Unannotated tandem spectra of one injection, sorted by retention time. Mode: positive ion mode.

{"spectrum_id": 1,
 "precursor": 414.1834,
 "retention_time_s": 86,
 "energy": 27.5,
 "peaks": [[65.9967, 100], [65.9987, 37], [80.9485, 31], [82.9454, 20], [90.9772, 31], [97.0082, 41], [142.1814, 10], [164.9207, 23], [180.8948, 15], [220.9352, 13], [286.2988, 11], [304.6694, 11], [308.9861, 13], [327.0785, 33], [369.1254, 12]]}

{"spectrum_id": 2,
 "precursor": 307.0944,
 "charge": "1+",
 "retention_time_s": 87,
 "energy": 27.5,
 "peaks": [[57.0708, 3], [59.0500, 7], [67.0993, 1], [97.0056, 3], [97.0086, 3], [109.1018, 3], [123.0806, 2], [163.0757, 5], [164.9209, 100], [176.1961, 2], [177.1643, 2], [180.8946, 4], [220.1791, 2], [243.2102, 2], [251.0471, 4], [271.2063, 3], [289.2161, 2], [307.0950, 3]]}

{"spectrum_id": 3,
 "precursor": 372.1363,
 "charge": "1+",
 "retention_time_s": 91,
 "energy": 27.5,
 "peaks": [[62.0427, 20], [80.9485, 45], [90.9773, 57], [97.0068, 74], [98.9848, 76], [147.0997, 20], [163.0809, 19], [174.9925, 53], [205.8468, 22], [262.7532, 26], [287.7795, 23], [327.0789, 100]]}

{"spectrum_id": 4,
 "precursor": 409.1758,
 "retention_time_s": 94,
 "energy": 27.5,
 "peaks": [[63.0547, 5], [74.8804, 5], [80.9486, 16], [81.0248, 4], [90.9773, 7], [97.0075, 15], [164.9207, 32], [190.8103, 4], [222.8795, 14], [224.8758, 7], [251.0476, 6], [252.0504, 6], [266.8951, 5], [267.3015, 4], [282.8352, 5], [342.7059, 5], [378.3434, 5], [409.1760, 100]]}

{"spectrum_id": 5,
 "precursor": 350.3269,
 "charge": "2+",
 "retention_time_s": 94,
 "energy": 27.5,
 "peaks": [[57.0708, 13], [66.2817, 17], [66.2836, 65], [71.0863, 17], [74.0972, 34], [85.1019, 11], [89.0604, 52], [90.9774, 21], [97.0061, 19], [107.0709, 10], [151.0968, 100], [164.9209, 71], [222.8795, 20], [224.8762, 27], [230.0614, 10], [241.0302, 40], [282.8359, 10], [640.5771, 10]]}

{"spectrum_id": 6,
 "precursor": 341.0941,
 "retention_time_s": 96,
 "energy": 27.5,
 "peaks": [[80.9486, 2], [90.9774, 2], [97.0061, 3], [99.8725, 2], [119.8710, 2], [157.9738, 2], [164.9209, 17], [175.1129, 2], [176.8869, 1], [190.8387, 2], [194.0817, 2], [222.8793, 5], [224.8757, 2], [228.0939, 2], [233.0361, 2], [247.0525, 4], [258.2896, 2], [341.0944, 100]]}

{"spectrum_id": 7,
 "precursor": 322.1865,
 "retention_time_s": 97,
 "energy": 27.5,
 "peaks": [[72.0047, 18], [74.0972, 24], [80.9486, 21], [89.0604, 20], [97.0060, 38], [97.0089, 35], [107.9580, 16], [145.9360, 17], [171.9091, 23], [187.0970, 36], [199.1697, 100], [222.8816, 16], [241.9783, 20], [258.1857, 28], [279.3129, 17]]}

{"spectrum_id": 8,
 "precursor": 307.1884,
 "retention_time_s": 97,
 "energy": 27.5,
 "peaks": [[57.0708, 2], [59.0500, 2], [65.9640, 6], [65.9659, 16], [90.9772, 5], [97.0052, 2], [97.0080, 6], [164.9209, 100], [180.8951, 8], [220.1784, 3], [307.1888, 17]]}

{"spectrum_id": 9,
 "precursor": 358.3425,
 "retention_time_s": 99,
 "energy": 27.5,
 "peaks": [[57.0707, 2], [59.0501, 2], [91.0549, 100], [97.0065, 1], [149.0237, 58], [164.9208, 3], [170.1545, 3], [187.1809, 5], [191.0708, 4], [205.0864, 5], [209.0813, 7], [222.8797, 2], [313.2857, 2]]}

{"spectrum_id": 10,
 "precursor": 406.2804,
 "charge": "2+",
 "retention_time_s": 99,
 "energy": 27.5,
 "peaks": [[64.6460, 18], [66.0930, 87], [66.0950, 100], [80.9486, 36], [82.9456, 38], [97.0082, 53], [115.9817, 19], [164.9208, 94], [185.0813, 42], [193.6187, 20], [220.9348, 18], [222.8789, 87], [252.8575, 22], [285.7935, 22], [413.6003, 18], [554.6941, 21], [574.6505, 20], [751.9594, 21]]}

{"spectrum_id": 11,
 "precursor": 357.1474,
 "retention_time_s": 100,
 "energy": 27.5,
 "peaks": [[55.9241, 2], [58.0776, 2], [65.8898, 26], [65.8917, 9], [80.9485, 4], [90.9773, 19], [97.0052, 5], [97.0084, 8], [175.0158, 3], [220.9348, 18], [288.9226, 4], [301.9941, 3], [347.9196, 3], [357.1475, 100]]}

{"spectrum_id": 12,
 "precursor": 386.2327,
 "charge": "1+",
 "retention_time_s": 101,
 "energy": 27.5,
 "peaks": [[57.0707, 3], [58.9911, 2], [65.9971, 23], [74.0972, 100], [80.9485, 3], [87.0911, 2], [97.0060, 6], [97.0092, 4], [164.9208, 6], [181.8235, 2], [232.9082, 3], [327.0784, 14]]}

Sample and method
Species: Homo sapiens
MS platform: Thermo Q Exactive Orbitrap
Method: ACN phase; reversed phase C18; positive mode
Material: Adipocyte spheroids
Strain: TERT-hWA
Treatment: adipogenic differentiation cocktail
Extract: ACN phase
Time: day 0
Project: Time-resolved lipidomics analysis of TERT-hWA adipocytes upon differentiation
